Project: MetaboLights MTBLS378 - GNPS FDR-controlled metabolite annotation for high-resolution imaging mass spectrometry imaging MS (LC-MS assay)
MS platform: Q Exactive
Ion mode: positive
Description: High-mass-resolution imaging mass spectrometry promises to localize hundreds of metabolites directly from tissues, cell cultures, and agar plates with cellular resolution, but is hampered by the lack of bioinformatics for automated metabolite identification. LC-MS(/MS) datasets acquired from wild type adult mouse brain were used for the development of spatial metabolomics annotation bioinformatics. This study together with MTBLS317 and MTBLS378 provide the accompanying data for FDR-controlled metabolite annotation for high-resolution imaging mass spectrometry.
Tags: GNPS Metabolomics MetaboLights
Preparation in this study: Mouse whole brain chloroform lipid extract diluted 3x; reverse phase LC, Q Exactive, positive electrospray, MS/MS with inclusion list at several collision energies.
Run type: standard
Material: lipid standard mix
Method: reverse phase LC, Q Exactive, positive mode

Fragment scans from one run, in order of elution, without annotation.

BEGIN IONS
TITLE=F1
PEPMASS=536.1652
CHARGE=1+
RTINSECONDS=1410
149.045 73
167.055 136
184.074 15
221.084 23
223.064 68
239.096 86
280.262 23
281.051 149
297.082 42
299.062 999
359.028 114
415.037 341
503.109 257
519.138 26
END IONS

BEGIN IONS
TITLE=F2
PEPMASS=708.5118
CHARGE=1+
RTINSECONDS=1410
59.064 13
63.933 14
184.074 200
198.007 16
267.959 21
406.879 17
495.264 36
551.327 238
607.391 582
663.454 999
708.515 31
END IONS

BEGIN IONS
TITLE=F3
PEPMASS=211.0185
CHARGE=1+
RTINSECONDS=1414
52.937 38
60.942 43
62.887 41
173.003 647
211.019 999
END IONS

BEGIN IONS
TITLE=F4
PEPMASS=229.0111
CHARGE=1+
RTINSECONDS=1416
73.320 119
79.784 53
143.925 63
145.447 55
194.640 59
229.011 999
END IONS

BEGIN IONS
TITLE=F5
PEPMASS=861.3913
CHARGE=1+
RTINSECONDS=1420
73.050 30
103.848 30
179.079 33
184.074 188
577.519 57
579.535 48
592.625 39
708.484 38
723.823 42
745.476 435
746.700 37
767.459 999
825.420 338
END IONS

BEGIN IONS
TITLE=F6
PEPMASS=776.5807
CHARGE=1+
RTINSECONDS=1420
58.066 231
62.939 25
74.061 34
76.076 999
96.024 28
184.074 138
223.065 28
309.674 28
355.071 109
371.101 57
603.539 47
723.849 37
END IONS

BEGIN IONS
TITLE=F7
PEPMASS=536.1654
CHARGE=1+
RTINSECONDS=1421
149.045 59
167.056 128
168.041 16
223.064 25
239.095 88
280.264 18
281.052 148
297.082 20
299.062 999
341.018 13
359.028 127
415.037 360
503.109 252
519.140 51
END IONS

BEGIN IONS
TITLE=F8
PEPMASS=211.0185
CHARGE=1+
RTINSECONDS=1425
50.382 29
59.289 30
60.120 29
69.453 34
71.252 132
71.256 219
72.398 33
100.483 31
120.695 37
145.979 34
173.003 611
211.019 999
END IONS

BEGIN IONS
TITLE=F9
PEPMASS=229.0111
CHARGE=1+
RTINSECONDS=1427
69.469 48
71.389 467
95.751 48
97.806 64
117.257 58
124.780 48
155.393 48
229.011 999
END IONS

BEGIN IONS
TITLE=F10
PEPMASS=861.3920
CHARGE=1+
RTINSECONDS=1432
72.076 93
72.080 60
184.074 190
264.044 36
368.240 43
475.151 38
618.299 48
745.476 478
767.459 999
825.416 446
END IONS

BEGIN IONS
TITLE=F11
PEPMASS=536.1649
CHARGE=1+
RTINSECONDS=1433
149.045 72
167.055 130
221.086 21
223.065 56
239.096 56
280.264 22
281.051 141
299.062 999
344.975 19
359.027 123
415.037 310
503.107 248
519.138 27
536.164 20
END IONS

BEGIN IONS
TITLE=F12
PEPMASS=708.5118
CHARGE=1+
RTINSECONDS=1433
50.016 20
73.088 41
162.179 24
167.081 23
184.073 178
185.077 31
187.906 28
390.958 26
495.260 34
550.325 30
551.330 237
607.391 856
663.454 999
END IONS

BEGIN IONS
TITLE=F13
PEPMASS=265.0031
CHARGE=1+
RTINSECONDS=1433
119.004 36
153.117 35
223.978 140
241.988 217
256.004 583
265.003 999
END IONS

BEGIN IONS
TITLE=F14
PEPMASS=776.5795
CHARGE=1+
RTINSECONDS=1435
58.066 220
71.014 106
71.019 257
76.076 999
184.074 218
299.063 35
355.071 145
357.072 35
429.091 45
462.861 34
603.533 136
674.296 35
727.414 45
760.340 35
END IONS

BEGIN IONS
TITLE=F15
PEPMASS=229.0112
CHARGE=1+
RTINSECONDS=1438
102.106 36
108.991 48
190.913 44
212.022 57
229.012 999
END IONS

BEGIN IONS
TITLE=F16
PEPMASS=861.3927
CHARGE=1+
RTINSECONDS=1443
71.027 145
71.031 246
174.130 31
184.073 240
400.460 30
465.816 31
567.242 31
723.886 40
745.476 446
759.867 38
767.457 999
772.989 32
775.399 31
825.419 324
END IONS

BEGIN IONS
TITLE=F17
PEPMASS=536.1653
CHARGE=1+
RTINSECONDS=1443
149.045 71
167.055 115
184.074 18
221.085 19
223.065 63
239.095 98
281.051 152
297.083 21
299.062 999
344.977 19
359.028 138
415.037 336
503.108 230
519.140 25
END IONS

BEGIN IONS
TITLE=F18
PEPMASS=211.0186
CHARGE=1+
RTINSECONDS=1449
64.541 32
71.392 224
75.009 27
108.387 31
121.224 30
173.003 667
211.019 999
END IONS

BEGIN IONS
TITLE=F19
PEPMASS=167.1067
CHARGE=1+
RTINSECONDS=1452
53.845 38
68.520 51
70.090 52
71.585 395
82.990 999
96.718 55
END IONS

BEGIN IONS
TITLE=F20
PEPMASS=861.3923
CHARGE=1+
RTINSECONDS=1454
71.040 322
184.074 225
396.145 28
408.688 30
599.675 35
723.932 49
745.476 480
767.458 999
825.419 394
END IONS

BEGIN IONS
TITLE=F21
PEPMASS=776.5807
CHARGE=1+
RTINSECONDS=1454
58.066 200
76.076 999
184.074 145
223.064 35
355.070 145
357.798 37
359.032 47
370.854 38
371.101 36
429.087 46
603.535 50
634.307 37
723.981 33
END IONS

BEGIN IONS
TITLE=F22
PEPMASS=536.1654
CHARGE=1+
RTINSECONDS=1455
71.008 82
71.012 96
149.045 70
167.055 116
223.064 23
239.096 70
281.052 156
297.083 21
299.062 999
341.018 16
359.029 94
415.038 301
503.107 241
519.138 52
END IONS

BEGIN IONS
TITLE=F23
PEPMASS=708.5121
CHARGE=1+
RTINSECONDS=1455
72.013 101
90.050 20
132.837 27
184.074 225
185.076 26
377.704 27
551.331 231
607.391 912
609.406 29
663.347 41
663.454 999
690.399 31
END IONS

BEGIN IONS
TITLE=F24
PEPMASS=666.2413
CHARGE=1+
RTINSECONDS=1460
56.077 55
75.990 61
125.152 59
164.818 68
237.861 71
291.229 71
550.325 364
554.340 110
572.305 999
610.399 116
630.263 466
END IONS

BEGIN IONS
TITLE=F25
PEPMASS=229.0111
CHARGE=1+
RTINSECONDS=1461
51.899 37
52.062 42
97.935 37
212.021 58
229.011 999
END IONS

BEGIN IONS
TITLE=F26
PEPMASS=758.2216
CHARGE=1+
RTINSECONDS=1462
58.066 361
167.056 91
184.074 306
221.084 82
239.095 298
281.053 180
299.062 999
355.070 398
359.027 382
366.111 50
415.036 263
429.088 341
503.108 299
723.991 65
END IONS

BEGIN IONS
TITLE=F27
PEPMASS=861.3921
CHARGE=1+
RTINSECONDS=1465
71.060 383
77.957 28
84.872 31
162.051 29
165.051 32
184.074 134
252.162 33
620.429 40
723.809 36
723.926 47
745.476 587
767.457 999
825.418 416
END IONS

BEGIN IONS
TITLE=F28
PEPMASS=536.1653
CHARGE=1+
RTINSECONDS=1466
149.045 94
167.055 138
184.073 22
223.064 29
239.095 72
280.265 20
281.051 175
297.083 24
299.062 999
344.976 26
359.030 89
415.038 371
503.108 246
519.140 53
END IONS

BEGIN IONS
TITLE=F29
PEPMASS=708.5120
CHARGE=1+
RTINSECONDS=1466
158.036 24
184.074 235
223.270 23
235.899 26
551.327 238
607.393 728
663.345 43
663.454 999
END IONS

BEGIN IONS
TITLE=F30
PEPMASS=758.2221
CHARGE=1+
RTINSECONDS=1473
58.066 252
167.056 98
184.074 274
239.096 289
264.270 284
281.054 115
299.062 999
355.070 423
359.030 353
415.036 296
429.090 369
502.498 87
503.107 315
723.975 79
END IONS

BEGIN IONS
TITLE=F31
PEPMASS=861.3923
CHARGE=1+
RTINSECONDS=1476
93.977 29
184.073 199
361.842 34
438.906 37
555.724 41
724.068 58
745.480 430
767.459 999
825.419 378
END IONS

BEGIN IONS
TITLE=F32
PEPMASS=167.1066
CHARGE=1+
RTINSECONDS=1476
55.546 42
62.431 42
71.112 412
71.116 272
82.990 999
96.719 109
145.633 48
167.107 65
END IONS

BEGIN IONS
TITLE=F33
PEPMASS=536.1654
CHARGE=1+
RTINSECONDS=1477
91.058 17
149.046 64
167.056 105
184.076 16
223.065 51
239.096 91
281.050 160
297.083 21
299.062 999
359.028 93
371.805 16
415.036 322
469.016 14
503.108 196
END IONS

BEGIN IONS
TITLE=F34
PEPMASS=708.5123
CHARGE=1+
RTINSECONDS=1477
71.097 42
71.101 239
90.116 16
124.864 17
184.074 167
324.709 25
551.327 247
553.955 22
577.982 25
607.299 36
607.392 757
607.490 38
643.040 22
663.453 999
END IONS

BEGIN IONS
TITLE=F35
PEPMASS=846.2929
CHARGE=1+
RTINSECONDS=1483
184.073 999
221.084 105
225.044 51
239.095 357
274.020 49
295.103 426
299.063 89
369.123 299
409.149 57
467.978 48
512.043 60
529.868 55
721.480 62
836.505 59
END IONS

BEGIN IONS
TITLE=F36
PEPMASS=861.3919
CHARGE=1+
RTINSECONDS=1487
111.978 19
184.074 148
267.824 26
327.652 27
346.728 26
381.445 28
510.401 28
517.769 27
586.693 31
723.896 49
745.475 424
767.458 999
825.419 322
859.778 32
END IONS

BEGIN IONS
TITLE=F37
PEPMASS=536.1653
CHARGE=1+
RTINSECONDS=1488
71.071 195
71.074 27
149.045 86
167.056 152
223.065 54
239.096 90
281.052 156
299.062 999
359.029 110
415.037 316
503.109 265
518.492 18
519.140 28
536.167 22
END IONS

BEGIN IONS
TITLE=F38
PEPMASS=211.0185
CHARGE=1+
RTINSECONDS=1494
70.490 26
72.375 122
72.379 34
84.848 29
93.364 31
173.003 562
188.587 30
211.019 999
END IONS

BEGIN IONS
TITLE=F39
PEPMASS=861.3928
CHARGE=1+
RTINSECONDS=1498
71.020 390
184.074 159
206.019 27
291.313 26
315.340 27
599.704 32
723.930 39
745.479 504
767.458 999
825.418 381
END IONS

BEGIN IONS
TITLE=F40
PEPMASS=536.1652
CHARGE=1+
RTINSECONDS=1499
117.054 18
149.044 98
167.056 142
221.085 26
223.064 29
239.095 64
281.051 151
297.080 27
299.062 999
359.029 103
415.038 312
503.108 326
518.490 22
519.140 31
END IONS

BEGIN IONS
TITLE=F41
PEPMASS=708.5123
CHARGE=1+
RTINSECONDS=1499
71.062 313
168.895 21
184.074 209
211.970 23
267.033 25
313.053 21
313.219 28
396.295 30
551.332 209
607.391 868
663.454 999
666.842 26
END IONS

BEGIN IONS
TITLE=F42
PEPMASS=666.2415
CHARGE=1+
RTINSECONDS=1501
57.040 58
93.906 66
184.073 77
248.848 65
502.935 70
550.324 370
572.306 999
578.938 77
610.402 122
630.266 592
END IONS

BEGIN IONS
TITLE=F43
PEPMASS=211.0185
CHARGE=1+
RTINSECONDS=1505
58.051 24
105.035 27
173.003 594
211.019 999
END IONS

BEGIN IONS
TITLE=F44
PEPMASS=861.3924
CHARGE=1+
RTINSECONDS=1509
84.045 17
184.074 130
217.210 24
409.333 23
723.958 36
745.475 368
767.458 999
825.415 346
END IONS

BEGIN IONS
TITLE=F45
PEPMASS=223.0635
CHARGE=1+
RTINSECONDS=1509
71.024 999
74.884 64
128.095 56
149.024 129
223.066 93
END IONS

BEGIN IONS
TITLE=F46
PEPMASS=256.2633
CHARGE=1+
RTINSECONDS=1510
60.045 42
71.073 167
71.078 192
72.004 23
74.104 25
86.987 25
113.028 28
195.014 28
239.149 43
256.263 999
END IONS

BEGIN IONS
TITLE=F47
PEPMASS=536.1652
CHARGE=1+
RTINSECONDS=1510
71.012 33
71.016 175
149.045 90
167.056 115
189.958 15
223.063 29
239.095 78
280.265 19
281.050 125
299.062 999
359.029 92
415.037 340
503.109 255
519.139 27
END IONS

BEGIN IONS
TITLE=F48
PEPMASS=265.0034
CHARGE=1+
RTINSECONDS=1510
89.956 34
218.247 44
224.771 42
241.023 43
241.988 238
256.004 680
265.004 999
END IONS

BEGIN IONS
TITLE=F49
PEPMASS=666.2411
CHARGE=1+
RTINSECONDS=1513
54.020 64
116.081 60
185.944 68
236.134 68
238.283 73
260.807 87
416.960 76
550.328 526
572.306 999
610.407 85
630.263 597
END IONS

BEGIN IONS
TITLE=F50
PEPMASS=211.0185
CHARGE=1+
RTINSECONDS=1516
72.370 177
78.754 36
83.785 29
93.526 30
94.299 31
96.302 33
169.008 40
173.003 732
211.019 999
END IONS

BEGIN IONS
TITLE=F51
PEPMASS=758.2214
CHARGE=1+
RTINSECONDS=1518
58.066 108
71.064 190
71.069 387
184.074 231
221.085 92
239.096 243
281.053 185
299.062 999
355.071 266
359.029 205
415.036 250
429.087 464
503.108 308
723.815 90
END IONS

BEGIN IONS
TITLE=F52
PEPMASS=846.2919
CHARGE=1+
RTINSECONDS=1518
82.099 38
122.856 40
159.851 36
167.056 52
184.073 999
187.054 38
221.085 196
225.043 139
239.096 468
295.104 316
299.062 89
369.122 350
571.092 47
723.914 89
END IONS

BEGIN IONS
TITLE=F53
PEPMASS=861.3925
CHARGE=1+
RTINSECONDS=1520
70.953 30
184.073 210
257.791 29
485.845 35
724.073 43
745.476 568
767.458 999
767.711 31
783.081 37
825.417 435
END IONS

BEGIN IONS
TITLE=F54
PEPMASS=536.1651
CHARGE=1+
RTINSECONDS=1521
71.010 184
91.058 21
149.045 84
167.055 90
223.065 57
239.095 57
281.051 131
297.082 23
299.062 999
359.029 87
415.037 348
503.107 238
518.490 27
519.136 24
END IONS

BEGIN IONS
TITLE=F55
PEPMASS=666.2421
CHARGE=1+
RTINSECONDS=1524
66.037 53
228.954 63
464.199 76
550.323 456
572.307 999
610.398 133
613.034 83
630.266 621
END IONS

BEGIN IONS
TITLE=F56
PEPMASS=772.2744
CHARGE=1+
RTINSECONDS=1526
70.996 985
149.045 90
167.056 101
184.074 324
221.085 404
225.043 141
239.095 999
276.996 74
295.103 731
299.063 164
339.821 74
369.123 475
458.944 82
723.930 107
END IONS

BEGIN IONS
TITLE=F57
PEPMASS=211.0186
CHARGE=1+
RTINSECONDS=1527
64.092 26
72.371 125
75.568 31
82.358 24
89.809 29
160.715 30
173.003 676
211.019 999
END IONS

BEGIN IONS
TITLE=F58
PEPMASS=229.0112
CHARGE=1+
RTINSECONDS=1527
66.891 21
78.076 25
162.823 25
179.000 25
183.032 29
229.011 999
END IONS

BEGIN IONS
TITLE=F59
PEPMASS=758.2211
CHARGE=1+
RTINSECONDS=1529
58.066 244
71.070 732
149.045 75
167.055 91
184.073 131
221.085 85
239.096 337
281.052 103
299.062 999
355.070 288
359.030 368
415.038 322
429.088 384
503.108 388
END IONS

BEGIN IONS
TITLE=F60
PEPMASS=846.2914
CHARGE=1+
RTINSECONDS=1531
167.056 77
184.074 999
201.177 48
221.086 217
225.043 213
239.095 796
295.103 413
299.063 246
313.115 77
315.377 49
369.123 419
546.289 65
724.014 52
768.658 53
END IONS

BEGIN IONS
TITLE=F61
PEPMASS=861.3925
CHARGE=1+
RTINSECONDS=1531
184.074 126
194.052 23
207.064 22
238.005 25
312.068 24
391.174 29
488.587 26
528.602 27
723.899 49
726.680 28
745.475 448
767.458 999
825.417 277
858.971 28
END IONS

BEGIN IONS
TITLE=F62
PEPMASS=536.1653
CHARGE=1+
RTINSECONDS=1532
149.045 76
167.056 129
223.064 22
239.095 67
281.052 158
297.083 28
299.062 999
341.019 18
354.692 12
359.029 117
415.037 315
503.107 223
519.142 18
525.441 12
END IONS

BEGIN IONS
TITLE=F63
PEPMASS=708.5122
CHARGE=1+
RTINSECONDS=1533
184.074 225
314.657 24
361.443 27
434.834 23
495.262 41
543.492 24
550.324 37
551.327 206
607.391 643
663.346 41
663.454 999
689.274 22
END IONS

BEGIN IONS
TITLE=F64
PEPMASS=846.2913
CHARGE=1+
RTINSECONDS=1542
71.940 185
167.055 87
184.073 999
221.085 331
225.043 248
237.108 53
239.095 835
295.103 627
299.062 282
313.112 92
315.049 54
369.121 489
723.933 98
724.757 63
END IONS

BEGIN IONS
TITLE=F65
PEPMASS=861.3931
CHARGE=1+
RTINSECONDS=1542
184.074 192
225.921 26
542.354 34
723.964 42
745.476 517
767.458 999
825.419 384
END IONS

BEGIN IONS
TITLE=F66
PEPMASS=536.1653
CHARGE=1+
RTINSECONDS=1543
81.936 15
91.058 17
149.045 62
167.056 162
223.065 27
239.095 87
280.265 20
281.051 178
297.082 17
299.062 999
359.028 129
415.037 331
503.107 251
518.496 17
END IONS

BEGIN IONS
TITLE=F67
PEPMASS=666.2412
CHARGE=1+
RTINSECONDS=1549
69.891 55
71.001 877
92.898 49
103.083 55
129.070 61
395.877 69
416.933 65
474.406 89
550.327 430
572.307 999
581.185 74
610.401 79
630.264 617
END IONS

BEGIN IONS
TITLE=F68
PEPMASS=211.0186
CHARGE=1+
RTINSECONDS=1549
63.918 30
154.992 38
173.003 667
211.019 999
END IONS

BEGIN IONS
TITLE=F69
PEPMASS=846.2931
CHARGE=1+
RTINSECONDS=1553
71.063 57
71.067 440
71.071 56
167.057 92
184.074 999
221.085 294
225.044 80
239.095 632
295.103 543
299.062 243
313.114 156
369.122 351
723.918 53
760.726 59
END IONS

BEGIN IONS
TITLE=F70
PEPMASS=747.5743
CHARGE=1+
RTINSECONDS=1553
72.083 157
72.087 853
85.076 248
195.095 178
196.077 159
488.014 187
498.669 199
604.534 999
630.282 177
723.869 257
723.977 294
END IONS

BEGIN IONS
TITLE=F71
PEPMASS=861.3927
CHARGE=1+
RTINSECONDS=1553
65.960 22
71.030 268
71.035 72
85.103 25
184.074 139
204.018 27
475.158 26
518.631 27
676.703 28
723.835 32
723.953 31
745.475 517
767.458 999
825.419 373
END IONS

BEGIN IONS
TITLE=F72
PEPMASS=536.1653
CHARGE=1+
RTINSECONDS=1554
149.045 57
167.056 118
184.075 19
221.085 24
223.064 25
239.095 65
281.051 143
297.084 19
299.062 999
359.026 156
415.037 347
503.108 256
518.493 17
519.140 23
END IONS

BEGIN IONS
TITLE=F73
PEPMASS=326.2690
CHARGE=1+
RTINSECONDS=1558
70.977 999
83.043 67
128.941 72
138.090 59
156.204 66
187.810 55
192.919 57
303.176 67
326.269 100
END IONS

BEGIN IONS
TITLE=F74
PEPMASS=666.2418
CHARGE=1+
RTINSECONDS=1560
71.000 728
120.029 54
323.194 56
550.325 255
554.339 69
572.306 999
610.400 113
630.264 451
END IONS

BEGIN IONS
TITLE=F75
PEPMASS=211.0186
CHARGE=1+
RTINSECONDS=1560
124.083 29
154.992 47
173.003 716
211.019 999
END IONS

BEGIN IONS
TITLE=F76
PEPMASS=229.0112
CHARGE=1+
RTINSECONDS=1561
55.184 25
71.399 158
85.297 18
96.712 19
99.865 17
120.490 22
150.463 21
168.989 22
229.011 999
END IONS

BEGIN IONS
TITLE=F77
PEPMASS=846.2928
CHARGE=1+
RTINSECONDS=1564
71.051 255
71.056 295
167.056 85
184.074 999
221.085 233
225.044 233
239.095 780
286.252 48
295.104 576
299.062 265
313.114 56
369.122 493
723.929 73
763.856 51
END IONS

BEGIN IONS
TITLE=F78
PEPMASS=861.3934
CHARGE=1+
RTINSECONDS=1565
71.936 49
71.940 128
109.000 24
118.871 21
182.029 25
184.074 162
513.987 27
534.998 39
745.475 644
767.316 36
767.457 999
767.899 33
792.607 35
825.418 433
END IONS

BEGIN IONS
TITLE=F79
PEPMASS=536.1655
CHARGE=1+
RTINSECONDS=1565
70.980 85
70.985 112
149.045 83
167.056 124
221.085 30
223.064 64
239.096 85
280.265 16
281.051 170
299.062 999
359.028 92
408.788 18
415.038 310
503.107 250
END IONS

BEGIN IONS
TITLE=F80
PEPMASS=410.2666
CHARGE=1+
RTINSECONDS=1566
155.011 999
239.238 254
262.865 49
335.864 58
393.239 431
END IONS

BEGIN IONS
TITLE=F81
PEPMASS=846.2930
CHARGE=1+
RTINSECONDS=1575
71.053 80
71.056 553
167.056 78
184.073 863
221.085 342
225.044 297
239.095 999
295.103 718
299.063 326
313.115 85
369.123 519
611.457 60
691.843 57
723.896 83
END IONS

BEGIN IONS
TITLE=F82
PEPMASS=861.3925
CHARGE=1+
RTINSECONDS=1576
71.943 75
112.947 22
164.013 25
168.824 24
184.074 161
211.181 29
381.742 29
385.301 27
642.899 28
671.147 32
745.477 590
767.458 999
767.704 30
825.416 410
END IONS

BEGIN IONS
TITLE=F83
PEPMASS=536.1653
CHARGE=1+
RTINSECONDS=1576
149.045 67
167.055 147
221.085 17
223.064 29
239.096 57
280.262 15
281.052 153
297.082 55
299.062 999
359.029 122
415.036 316
503.107 243
518.492 25
519.140 23
END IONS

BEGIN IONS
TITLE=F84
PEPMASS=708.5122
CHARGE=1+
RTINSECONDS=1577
68.921 18
111.852 18
184.073 160
551.327 230
596.394 25
607.391 799
627.067 22
649.631 20
663.455 999
700.621 20
END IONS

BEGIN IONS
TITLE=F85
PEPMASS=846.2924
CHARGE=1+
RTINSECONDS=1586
149.045 69
167.056 99
184.074 999
221.084 314
225.044 219
239.095 867
270.183 45
281.051 52
295.103 648
299.062 254
301.975 50
313.114 70
369.123 444
723.876 75
END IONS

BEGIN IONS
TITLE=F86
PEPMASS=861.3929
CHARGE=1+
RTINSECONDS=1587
184.074 116
313.912 23
387.208 23
523.314 26
616.286 27
723.882 44
745.478 394
767.459 999
825.417 391
END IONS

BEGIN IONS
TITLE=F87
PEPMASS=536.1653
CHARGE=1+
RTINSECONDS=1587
149.045 86
167.056 184
223.064 26
239.096 92
281.051 155
297.084 56
299.062 999
344.978 18
359.030 86
374.804 18
415.037 350
501.320 18
503.108 281
519.137 26
END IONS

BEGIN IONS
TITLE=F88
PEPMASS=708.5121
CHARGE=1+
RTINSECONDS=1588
184.073 203
204.141 18
245.099 18
291.032 21
294.108 19
317.378 22
343.402 19
551.329 270
606.509 27
607.392 691
663.454 999
686.720 25
END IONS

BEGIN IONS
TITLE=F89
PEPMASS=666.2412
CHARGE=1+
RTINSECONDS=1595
116.913 58
184.074 57
187.979 54
337.786 61
470.967 71
550.324 366
572.306 999
574.597 74
630.267 550
END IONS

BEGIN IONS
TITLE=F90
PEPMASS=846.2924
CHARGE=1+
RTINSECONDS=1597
149.044 55
167.056 133
184.074 762
221.084 316
225.044 181
238.787 40
239.095 999
295.103 648
299.063 159
313.114 143
355.071 48
369.121 398
690.215 42
723.847 54
END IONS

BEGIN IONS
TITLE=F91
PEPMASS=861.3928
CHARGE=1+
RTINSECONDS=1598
71.941 131
91.910 19
93.105 20
184.073 184
723.925 28
745.476 418
757.425 31
767.316 37
767.458 999
825.419 314
END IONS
